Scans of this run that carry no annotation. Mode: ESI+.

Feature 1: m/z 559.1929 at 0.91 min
144.080/2;
146.060/11;
159.091/4;
188.070/100;
189.074/12;
205.097/27;
206.100/4

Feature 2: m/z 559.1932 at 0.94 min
144.079/3;
146.060/10;
159.090/3;
188.070/100;
189.073/13;
205.097/29;
206.100/3

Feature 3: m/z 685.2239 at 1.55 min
139.039/15;
141.052/5;
144.080/78;
145.084/7;
167.033/17;
168.039/3;
173.106/3;
181.050/2;
217.096/72;
218.100/11;
223.059/4;
265.068/3;
289.069/5;
307.082/100;
308.085/13;
309.084/3;
489.143/2;
622.030/10

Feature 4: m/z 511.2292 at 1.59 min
144.080/100;
145.081/14;
167.030/7;
173.104/3;
188.070/3;
217.097/65;
218.099/8;
219.100/2;
317.118/2

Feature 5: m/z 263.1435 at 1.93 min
89.039/3;
117.033/27;
123.044/18;
134.035/4;
145.028/100;
146.031/5;
149.059/24;
170.059/8;
177.054/96;
178.057/5;
222.111/6

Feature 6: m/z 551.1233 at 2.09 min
117.033/3;
135.044/5;
145.028/7;
163.038/100;
164.042/11;
213.007/2;
231.018/3;
237.008/2;
249.028/3;
255.017/2;
273.028/5;
369.046/3;
374.079/4;
387.059/5;
393.049/5;
405.069/4;
411.061/14;
412.066/2;
429.069/13;
430.071/2

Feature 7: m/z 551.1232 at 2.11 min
117.033/2;
135.043/8;
145.028/7;
163.039/100;
164.041/12;
187.028/2;
203.022/2;
213.005/3;
231.016/6;
237.007/3;
249.028/3;
255.016/5;
273.027/7;
323.042/3;
361.045/2;
387.064/3;
393.051/8;
405.071/4;
411.059/14;
412.068/2;
429.071/13;
430.069/3

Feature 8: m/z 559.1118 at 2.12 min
135.042/8;
145.027/6;
163.038/100;
164.040/17;
377.084/5;
378.989/7;
409.022/13;
410.024/5;
427.031/6

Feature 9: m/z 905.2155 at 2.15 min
135.045/3;
163.039/100;
164.044/4;
374.076/57;
375.080/9;
411.058/4;
429.074/5;
551.121/34;
551.623/21;
552.129/6;
552.628/2;
567.098/7;
585.112/15;
586.110/4;
603.132/2;
747.144/23;
748.148/9;
749.164/3

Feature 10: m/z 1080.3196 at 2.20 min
163.038/100;
164.042/9;
355.103/36;
356.105/6;
374.074/5;
377.084/48;
378.087/5;
551.126/4;
747.145/7

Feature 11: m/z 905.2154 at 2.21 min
163.038/100;
164.043/8;
374.076/23;
375.082/3;
393.045/2;
429.076/5;
551.124/6;
551.625/2;
567.102/4;
585.115/11;
586.116/3;
603.127/3;
747.147/29;
748.150/17;
749.135/3

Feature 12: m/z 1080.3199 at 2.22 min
163.038/100;
164.041/9;
355.103/32;
356.106/5;
374.075/3;
377.084/69;
378.088/6;
551.124/5;
551.624/4;
585.117/2;
747.139/5;
748.153/4

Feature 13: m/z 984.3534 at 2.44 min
125.059/8;
142.086/37;
143.088/2;
145.028/5;
160.096/100;
161.099/10;
177.054/100;
178.057/14;
195.066/2;
202.109/2;
321.096/8;
322.149/41;
323.152/7;
339.109/31;
340.110/6;
501.161/7;
502.160/2;
822.308/2;
984.353/33

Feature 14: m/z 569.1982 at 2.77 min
116.072/5;
119.051/2;
130.097/5;
139.037/4;
147.044/31;
148.044/3;
151.038/8;
158.092/5;
167.033/11;
175.118/100;
176.121/8;
179.036/7;
181.046/3;
187.154/2;
209.043/2;
275.055/4;
287.055/4;
293.098/6;
301.070/5;
329.066/90;
330.068/18;
331.067/2;
347.076/21;
348.078/4;
373.055/5;
491.119/3

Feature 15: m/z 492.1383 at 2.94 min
111.044/4;
119.048/3;
147.043/100;
148.046/11;
293.102/26;
294.105/4;
409.080/4

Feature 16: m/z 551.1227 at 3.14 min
129.101/3;
136.074/4;
147.042/18;
162.991/2;
166.998/3;
185.013/5;
203.020/4;
253.040/2;
271.049/4;
277.038/5;
281.030/2;
295.048/8;
303.052/6;
305.036/2;
317.065/100;
318.068/16;
319.068/2;
321.066/8;
323.041/4;
329.063/2;
349.060/3;
367.067/3;
405.087/3

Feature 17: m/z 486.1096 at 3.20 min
119.048/3;
129.103/3;
144.977/2;
147.045/11;
162.991/3;
167.032/2;
170.995/3;
203.024/2;
235.024/2;
253.036/5;
257.038/3;
277.039/3;
295.048/7;
302.041/7;
303.053/4;
317.065/100;
318.069/22;
319.068/4;
321.065/7;
323.059/2;
349.057/3;
367.075/3;
409.044/2

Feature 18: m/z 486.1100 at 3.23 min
86.095/2;
119.048/2;
147.042/12;
167.036/2;
185.010/5;
203.020/4;
235.026/2;
239.020/3;
253.036/6;
257.032/5;
271.057/2;
277.039/2;
281.035/3;
295.048/9;
302.039/4;
303.052/3;
305.035/2;
317.064/100;
318.068/16;
319.068/3;
321.061/6;
323.044/2;
409.047/3

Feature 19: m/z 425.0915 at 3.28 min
83.050/5;
110.975/3;
119.050/8;
120.081/3;
124.991/4;
129.101/3;
143.002/3;
147.044/100;
148.046/9;
161.012/4;
165.091/3;
177.010/3;
182.993/2;
185.013/2;
195.029/5;
201.008/9;
203.022/5;
207.016/3;
219.016/6;
232.976/5;
237.028/3;
250.985/10;
257.031/2;
268.996/21;
269.998/3;
275.041/2;
287.009/18;
288.010/3;
311.009/5;
337.025/3;
344.063/10;
347.002/3;
377.016/3;
379.030/2;
395.031/7;
413.037/12

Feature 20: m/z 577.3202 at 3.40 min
70.067/10;
84.083/10;
86.097/19;
120.078/16;
129.102/100;
130.049/23;
130.104/10;
147.042/19;
147.076/32;
183.147/15;
185.165/24;
187.107/20;
205.097/9;
207.113/12;
213.159/10;
215.100/10;
244.130/9;
246.145/8;
276.172/18;
284.120/15;
302.135/9;
325.675/9;
326.169/18;
334.189/10;
356.220/8;
358.173/27;
440.214/16;
456.282/13;
473.251/11;
485.237/13;
491.265/16;
502.299/10;
525.304/8;
553.296/11;
570.323/62;
571.332/19

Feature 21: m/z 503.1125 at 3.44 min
120.082/5;
127.039/2;
129.102/5;
147.043/23;
148.047/2;
157.049/3;
167.033/100;
168.038/9;
185.012/6;
201.007/6;
203.017/6;
204.982/4;
219.019/12;
221.010/3;
222.989/8;
237.028/14;
241.004/13;
257.033/5;
259.011/10;
277.036/3;
295.048/3;
321.065/4;
331.044/2;
335.043/3;
349.062/4;
363.041/3;
367.034/7;
367.067/8;
385.044/12;
389.013/3;
401.051/3;
403.054/9;
429.048/4;
439.092/3;
493.097/5;
494.107/3

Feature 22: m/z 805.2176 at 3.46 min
83.049/2;
111.044/3;
147.043/100;
148.047/13;
167.034/17;
169.049/4;
173.059/3;
185.044/13;
187.071/2;
213.088/8;
231.100/4;
257.078/3;
275.093/4;
293.101/75;
294.105/12;
295.106/3;
317.062/3;
455.154/3

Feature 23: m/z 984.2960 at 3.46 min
111.043/3;
147.044/55;
148.047/5;
167.033/23;
169.047/3;
181.049/3;
185.044/22;
213.091/4;
231.100/3;
249.038/9;
257.080/4;
275.091/6;
293.101/100;
294.105/18;
295.106/2;
351.070/2;
373.051/2;
411.094/5;
455.156/3;
535.105/15;
536.111/2

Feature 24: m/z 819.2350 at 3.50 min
147.043/100;
148.047/9;
169.049/3;
173.059/2;
187.076/2;
213.090/4;
249.038/82;
250.042/11;
275.091/4;
293.101/58;
294.103/10;
411.092/24;
412.096/7

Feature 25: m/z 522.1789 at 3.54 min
86.097/7;
91.056/9;
119.051/21;
120.078/8;
129.101/10;
133.064/7;
135.080/5;
136.075/14;
137.059/6;
147.044/35;
151.075/23;
161.058/23;
167.033/13;
179.069/22;
217.088/24;
247.074/8;
249.039/6;
259.075/7;
279.097/5;
291.100/11;
296.158/5;
297.112/9;
309.111/100;
310.117/15;
317.061/5;
341.133/17;
383.080/6;
442.276/7

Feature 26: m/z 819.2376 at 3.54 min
111.044/5;
119.049/2;
129.054/2;
147.043/100;
148.046/10;
165.055/3;
169.047/3;
213.090/4;
249.038/92;
250.042/13;
251.041/2;
257.081/3;
275.091/6;
293.101/69;
294.106/13;
411.091/33;
412.094/6

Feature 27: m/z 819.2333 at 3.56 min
111.044/3;
147.043/100;
148.046/9;
169.049/3;
213.089/3;
231.102/2;
249.039/86;
250.042/12;
257.079/2;
275.090/5;
293.101/68;
294.105/12;
295.103/2;
411.092/29;
412.096/6

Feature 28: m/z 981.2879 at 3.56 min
111.044/4;
143.032/2;
147.043/74;
148.046/7;
169.047/2;
187.075/2;
213.090/4;
223.060/3;
231.101/4;
249.039/78;
250.042/10;
257.078/2;
275.091/9;
293.102/100;
294.106/15;
365.083/2;
411.092/67;
412.096/12;
455.157/3;
527.142/8;
528.145/3;
703.185/5

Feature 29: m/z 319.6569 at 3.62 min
110.070/5;
123.044/100;
165.053/14;
222.113/28;
223.114/5

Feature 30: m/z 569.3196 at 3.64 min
86.097/50;
104.053/8;
116.068/4;
120.082/5;
129.101/15;
149.071/6;
183.147/4;
197.126/8;
199.108/6;
215.137/5;
217.116/100;
225.124/45;
226.125/4;
243.132/28;
260.105/6;
317.064/5;
328.223/7

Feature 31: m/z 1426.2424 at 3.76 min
110.071/12;
147.040/3;
209.103/3;
263.141/3;
293.103/6;
324.128/10;
349.161/19;
360.133/4;
377.156/48;
378.161/10;
420.199/9;
421.206/3;
429.298/3;
448.195/32;
449.195/6;
563.222/100;
564.225/26;
565.222/9;
883.480/6;
884.495/3;
1069.688/7;
1069.939/5;
1070.187/5;
1070.424/8;
1070.688/3;
1085.513/4;
1400.881/3;
1401.246/4;
1401.565/3;
1401.905/3;
1419.876/3;
1420.230/6;
1420.570/4;
1420.894/3;
1421.232/3;
1426.238/74

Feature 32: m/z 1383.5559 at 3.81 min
110.070/3;
138.064/3;
147.042/6;
221.103/13;
222.107/4;
249.099/38;
250.101/8;
261.121/7;
292.134/4;
293.105/6;
318.141/6;
320.136/20;
321.143/4;
363.175/3;
389.226/4;
429.296/3;
435.162/100;
436.168/19;
437.167/3;
492.247/3;
532.210/7;
617.298/4;
645.299/4;
725.305/3;
1037.914/3;
1325.862/3;
1357.870/3;
1358.550/4;
1358.874/3;
1377.563/5;
1377.865/3;
1378.228/7;
1378.524/3;
1378.864/3;
1383.556/51

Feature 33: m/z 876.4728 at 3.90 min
120.081/1;
147.047/1;
876.474/100

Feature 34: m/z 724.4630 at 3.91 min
724.463/100

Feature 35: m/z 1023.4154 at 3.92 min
70.067/8;
110.071/14;
120.080/11;
129.103/7;
130.062/8;
136.073/7;
147.044/5;
159.092/21;
166.060/6;
176.079/5;
183.145/6;
221.102/59;
222.107/9;
233.128/7;
249.097/100;
250.105/8;
281.146/7;
292.141/8;
293.101/5;
320.134/30;
321.139/6;
378.198/8;
435.161/57;
435.219/8;
436.164/13;
437.171/6;
532.210/5;
645.303/5;
994.399/5;
994.646/8;
1016.667/5;
1018.881/5;
1019.171/6;
1019.413/10;
1019.916/7;
1023.408/38

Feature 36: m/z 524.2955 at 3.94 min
71.050/2;
85.029/7;
127.038/3;
129.054/6;
145.049/4;
147.064/3;
398.341/100;
399.344/36;
400.350/3;
453.744/4;
454.247/3

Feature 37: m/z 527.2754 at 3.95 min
85.029/7;
127.038/3;
129.054/3;
145.049/3;
147.063/2;
241.197/2;
354.266/3;
398.341/100;
399.344/26;
400.349/5;
401.353/3;
453.746/3;
454.747/2;
527.276/50

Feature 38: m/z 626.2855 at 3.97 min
393.970/3;
394.976/2;
416.975/2;
476.997/3;
477.989/3;
540.006/4;
541.009/11;
542.004/2;
558.014/2;
559.025/3;
622.029/9;
623.032/100;
624.034/32

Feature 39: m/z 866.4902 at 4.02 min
866.490/100

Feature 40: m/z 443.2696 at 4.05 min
85.029/6;
129.054/4;
398.342/100;
399.345/31;
400.349/5

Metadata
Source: Solanum tuberosum
Acquired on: maXis
Preparation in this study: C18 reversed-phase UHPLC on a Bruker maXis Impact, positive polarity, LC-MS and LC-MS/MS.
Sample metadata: method: C18 RP-UHPLC, positive mode, maXis Impact
Study: Food potato 2018
